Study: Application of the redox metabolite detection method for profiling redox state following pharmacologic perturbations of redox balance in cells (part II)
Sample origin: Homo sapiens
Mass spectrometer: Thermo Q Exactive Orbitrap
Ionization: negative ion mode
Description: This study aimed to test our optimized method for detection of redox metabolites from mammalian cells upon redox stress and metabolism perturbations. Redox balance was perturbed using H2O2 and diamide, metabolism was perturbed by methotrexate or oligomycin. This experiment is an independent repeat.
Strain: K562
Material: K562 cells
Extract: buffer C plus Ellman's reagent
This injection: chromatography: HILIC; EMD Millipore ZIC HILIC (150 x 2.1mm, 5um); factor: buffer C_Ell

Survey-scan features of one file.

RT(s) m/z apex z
193 176.021 1.0e6 2
193 127.030 3.0e5 -
193 175.025 2.9e5 -
193 122.007 2.0e5 -
193 729.091 1.8e5 1
193 189.068 1.6e5 -
193 198.990 1.2e5 -
193 303.108 7.6e4 -
193 480.996 7.0e4 -
195 396.999 4.0e5 1
195 216.933 3.0e5 -
195 378.989 1.7e5 1
195 415.024 1.7e5 -
195 144.067 1.7e5 -
195 288.109 1.6e5 -
195 223.028 1.1e5 -
195 414.920 1.0e5 -
195 181.051 9.0e4 -
195 206.047 8.5e4 -
195 113.061 7.7e4 -
195 482.887 7.6e4 -
195 185.082 7.5e4 -
195 600.024 6.3e4 -
195 227.104 6.3e4 -
197 176.039 9.5e5 -
197 107.991 6.3e5 -
197 179.992 2.2e5 -
197 363.109 2.0e5 -
197 490.882 1.3e5 1
197 177.092 1.2e5 -
197 239.060 1.1e5 -
197 458.943 1.1e5 -
197 639.198 1.0e5 1
197 102.056 8.9e4 -
197 327.181 6.8e4 -
197 194.906 5.7e4 -
198 480.892 2.9e5 1
198 382.974 1.9e5 -
198 290.979 1.5e5 -
199 152.971 8.4e5 -
